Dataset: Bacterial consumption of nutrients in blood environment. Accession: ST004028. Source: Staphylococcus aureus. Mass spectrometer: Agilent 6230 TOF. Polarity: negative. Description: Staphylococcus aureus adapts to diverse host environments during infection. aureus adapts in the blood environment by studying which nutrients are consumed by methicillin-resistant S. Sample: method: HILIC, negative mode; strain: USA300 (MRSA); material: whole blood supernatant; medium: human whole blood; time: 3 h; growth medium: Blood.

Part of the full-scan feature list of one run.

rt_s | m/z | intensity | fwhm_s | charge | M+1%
798 | 137.002 | 1.0e4 | 23 | - | -
799 | 175.966 | 6.7e3 | 21 | - | -
800 | 116.927 | 6.4e3 | 26 | - | -
801 | 144.923 | 2.1e4 | 151 | - | -
801 | 284.931 | 1.3e4 | 21 | - | -
801 | 400.903 | 8.1e3 | 140 | - | -
801 | 255.951 | 7.1e3 | 12 | - | -
801 | 392.898 | 7.1e3 | 10 | - | -
802 | 194.968 | 1.8e4 | 27 | - | -
802 | 258.927 | 7.8e3 | 42 | - | -
804 | 178.957 | 1.5e4 | 27 | - | -
804 | 255.959 | 8.4e3 | 7 | - | -
804 | 213.018 | 8.0e3 | 40 | - | -
805 | 216.949 | 1.0e4 | 16 | - | -
805 | 474.860 | 6.9e3 | 23 | - | -
807 | 283.005 | 1.4e4 | 142 | - | -
807 | 362.909 | 6.9e3 | 7 | - | -
808 | 398.898 | 7.3e3 | 18 | - | -
810 | 232.931 | 1.5e4 | 9 | - | -
810 | 1037.995 | 1.0e4 | 30 | - | -
811 | 90.131 | 1.7e4 | 8 | - | -
811 | 326.912 | 8.0e3 | 41 | - | -
812 | 194.964 | 1.8e4 | 11 | - | -
812 | 198.966 | 8.2e3 | 19 | - | -
813 | 213.016 | 8.3e3 | 5 | - | -
813 | 198.963 | 6.9e3 | 30 | - | -
815 | 168.982 | 6.1e3 | 15 | - | -
816 | 216.945 | 9.0e3 | 18 | - | -
817 | 194.967 | 2.0e4 | 9 | - | -
817 | 220.959 | 1.1e4 | 43 | - | -
819 | 368.896 | 8.3e3 | 112 | - | -
820 | 362.911 | 7.5e3 | 23 | - | -
821 | 258.930 | 6.4e3 | 10 | - | -
823 | 194.963 | 1.8e4 | 12 | - | -
824 | 398.900 | 6.2e3 | 9 | - | -
825 | 324.920 | 7.5e3 | 15 | - | -
825 | 281.004 | 7.1e3 | 14 | - | -
827 | 211.969 | 1.4e4 | 137 | - | -
827 | 255.958 | 8.3e3 | 48 | - | -
827 | 1065.926 | 7.2e3 | 151 | 1 | 48
827 | 294.948 | 6.9e3 | 10 | - | -
828 | 129.975 | 2.3e4 | 158 | - | -
828 | 213.016 | 8.1e3 | 9 | - | -
828 | 416.905 | 7.5e3 | 7 | - | -
828 | 514.866 | 6.4e3 | 65 | - | -
829 | 284.933 | 8.4e3 | 23 | - | -
830 | 462.871 | 6.1e3 | 5 | - | -
831 | 175.967 | 7.9e3 | 53 | - | -
832 | 176.952 | 1.5e4 | 143 | - | -
833 | 213.019 | 9.0e3 | 66 | - | -
833 | 398.900 | 6.1e3 | 14 | - | -
834 | 446.891 | 7.6e3 | 39 | - | -
834 | 235.949 | 7.5e3 | 8 | - | -
834 | 116.927 | 6.2e3 | 21 | - | -
835 | 308.922 | 6.6e3 | 10 | - | -
836 | 194.959 | 1.8e4 | 16 | - | -
836 | 178.955 | 1.5e4 | 67 | - | -
836 | 196.949 | 1.1e4 | 71 | - | -
836 | 1023.569 | 6.3e3 | 12 | - | -
837 | 192.938 | 2.9e4 | 142 | 1 | 14
837 | 192.971 | 1.7e4 | 67 | - | -
837 | 157.976 | 1.4e4 | 197 | - | -
839 | 296.950 | 7.0e3 | 11 | - | -
841 | 446.889 | 7.7e3 | 34 | - | -
841 | 362.909 | 7.6e3 | 7 | - | -
842 | 370.896 | 6.6e3 | 127 | - | -
842 | 150.947 | 6.2e3 | 93 | - | -
845 | 198.965 | 9.1e3 | 53 | - | -
845 | 206.964 | 7.4e3 | 8 | - | -
845 | 281.938 | 6.4e3 | 74 | - | -
847 | 235.950 | 8.7e3 | 20 | - | -
847 | 474.861 | 7.5e3 | 31 | - | -
848 | 550.846 | 6.8e3 | 69 | - | -
848 | 436.875 | 6.5e3 | 111 | - | -
849 | 220.957 | 1.1e4 | 22 | - | -
850 | 194.961 | 1.7e4 | 31 | - | -
850 | 135.971 | 1.0e4 | 147 | - | -
850 | 1037.995 | 9.0e3 | 17 | - | -
850 | 364.922 | 7.0e3 | 7 | - | -
851 | 410.893 | 7.7e3 | 11 | - | -
851 | 466.875 | 6.2e3 | 16 | - | -
852 | 408.893 | 9.3e3 | 91 | - | -
852 | 206.961 | 7.4e3 | 20 | - | -
852 | 398.898 | 7.2e3 | 29 | - | -
852 | 430.867 | 6.7e3 | 93 | - | -
853 | 1021.590 | 1.2e4 | 6 | - | -
854 | 178.843 | 6.8e3 | 59 | - | -
856 | 296.959 | 7.6e3 | 8 | - | -
857 | 346.901 | 6.5e3 | 54 | - | -
857 | 205.959 | 6.3e3 | 86 | - | -
858 | 175.969 | 7.9e3 | 7 | - | -
859 | 258.923 | 7.0e3 | 16 | - | -
859 | 424.893 | 6.3e3 | 74 | - | -
859 | 532.828 | 6.3e3 | 31 | - | -
860 | 240.941 | 6.5e3 | 8 | - | -
860 | 183.029 | 6.1e3 | 22 | - | -
861 | 262.923 | 7.2e3 | 9 | - | -
861 | 168.982 | 6.1e3 | 22 | - | -
862 | 192.970 | 1.6e4 | 27 | - | -
862 | 388.885 | 8.3e3 | 77 | - | -
862 | 240.946 | 7.3e3 | 8 | - | -
863 | 262.927 | 6.2e3 | 20 | - | -
864 | 362.907 | 7.0e3 | 14 | - | -
865 | 308.927 | 6.5e3 | 32 | - | -
865 | 462.868 | 6.3e3 | 34 | - | -
867 | 232.927 | 1.6e4 | 72 | - | -
867 | 198.962 | 7.7e3 | 6 | - | -
869 | 362.901 | 9.2e3 | 12 | - | -
869 | 250.954 | 8.8e3 | 33 | - | -
869 | 508.868 | 7.5e3 | 4 | - | -
869 | 324.920 | 6.7e3 | 27 | - | -
869 | 294.948 | 6.6e3 | 39 | - | -
869 | 502.852 | 6.1e3 | 23 | - | -
870 | 524.842 | 6.5e3 | 43 | - | -
871 | 1038.011 | 8.5e3 | 17 | - | -
871 | 460.870 | 6.4e3 | 46 | - | -
872 | 240.945 | 7.5e3 | 26 | - | -
873 | 171.064 | 9.3e3 | 115 | - | -
873 | 446.892 | 6.7e3 | 26 | - | -
873 | 550.843 | 6.4e3 | 17 | - | -
873 | 255.953 | 6.2e3 | 33 | - | -
874 | 206.963 | 7.3e3 | 13 | - | -
874 | 240.942 | 6.7e3 | 13 | - | -
874 | 150.948 | 6.2e3 | 77 | - | -
876 | 175.967 | 7.4e3 | 4 | - | -
877 | 482.871 | 7.8e3 | 11 | - | -
877 | 255.956 | 6.9e3 | 54 | - | -
877 | 262.923 | 6.4e3 | 17 | - | -
878 | 111.860 | 1.3e4 | 9 | - | -
879 | 324.920 | 8.0e3 | 27 | - | -
879 | 558.821 | 6.1e3 | 38 | - | -
880 | 175.965 | 8.4e3 | 27 | - | -
881 | 294.947 | 6.3e3 | 10 | - | -
882 | 137.005 | 1.4e4 | 246 | - | -
882 | 220.959 | 1.0e4 | 23 | - | -
883 | 90.134 | 1.6e4 | 7 | - | -
883 | 374.906 | 7.0e3 | 89 | - | -
884 | 213.019 | 7.6e3 | 45 | - | -
884 | 170.831 | 6.8e3 | 72 | - | -
885 | 340.924 | 9.3e3 | 81 | - | -
885 | 570.836 | 6.2e3 | 68 | - | -
886 | 194.966 | 1.7e4 | 9 | - | -
886 | 266.938 | 9.2e3 | 69 | - | -
886 | 388.886 | 7.9e3 | 44 | - | -
887 | 326.914 | 6.6e3 | 9 | - | -
888 | 222.954 | 1.0e4 | 10 | - | -
888 | 394.894 | 8.9e3 | 181 | - | -
889 | 90.130 | 1.7e4 | 11 | - | -
890 | 235.949 | 7.2e3 | 49 | - | -
890 | 460.873 | 6.9e3 | 42 | - | -
892 | 194.959 | 1.3e4 | 8 | - | -
892 | 111.004 | 1.1e4 | 91 | - | -
892 | 346.904 | 6.9e3 | 19 | - | -
893 | 476.857 | 7.8e3 | 124 | - | -
893 | 116.927 | 7.1e3 | 19 | - | -
894 | 157.008 | 1.8e4 | 179 | - | -
894 | 316.929 | 1.1e4 | 8 | - | -
894 | 474.860 | 7.7e3 | 53 | - | -
895 | 182.987 | 1.2e4 | 36 | - | -
895 | 222.951 | 9.9e3 | 15 | - | -
897 | 424.891 | 6.8e3 | 46 | - | -
898 | 250.956 | 8.2e3 | 18 | - | -
898 | 550.850 | 7.2e3 | 40 | - | -
898 | 308.925 | 7.1e3 | 66 | - | -
899 | 111.002 | 8.4e3 | 16 | - | -
900 | 294.946 | 7.0e3 | 13 | - | -
901 | 216.941 | 8.2e3 | 19 | - | -
901 | 284.931 | 7.2e3 | 41 | - | -
902 | 508.864 | 8.7e3 | 35 | - | -
902 | 324.923 | 8.2e3 | 21 | - | -
903 | 240.949 | 7.9e3 | 14 | - | -
905 | 194.961 | 1.6e4 | 4 | - | -
905 | 316.932 | 1.1e4 | 24 | - | -
905 | 283.002 | 8.0e3 | 11 | - | -
907 | 90.126 | 1.6e4 | 8 | - | -
909 | 220.955 | 8.9e3 | 9 | - | -
909 | 566.825 | 6.2e3 | 44 | - | -
910 | 524.837 | 6.9e3 | 31 | - | -
911 | 398.897 | 7.0e3 | 46 | - | -
911 | 206.962 | 6.3e3 | 7 | - | -
912 | 198.964 | 9.9e3 | 68 | - | -
912 | 326.909 | 7.1e3 | 80 | - | -
912 | 430.866 | 7.1e3 | 69 | - | -
912 | 446.885 | 7.0e3 | 11 | - | -
912 | 498.842 | 6.9e3 | 8 | - | -
912 | 612.820 | 6.4e3 | 50 | - | -
912 | 75.981 | 6.1e3 | 68 | - | -
913 | 250.958 | 8.5e3 | 34 | - | -
913 | 175.966 | 8.4e3 | 15 | - | -
913 | 234.913 | 7.8e3 | 113 | - | -
915 | 232.925 | 1.7e4 | 17 | - | -
915 | 127.987 | 6.6e3 | 152 | - | -
915 | 181.975 | 6.5e3 | 125 | - | -
916 | 340.920 | 7.8e3 | 7 | - | -
916 | 416.895 | 6.2e3 | 8 | - | -
917 | 502.854 | 7.4e3 | 55 | - | -
918 | 220.956 | 1.0e4 | 10 | - | -
919 | 296.977 | 1.9e4 | 50 | - | -
919 | 959.994 | 7.1e3 | 280 | - | -
919 | 240.944 | 6.8e3 | 22 | - | -
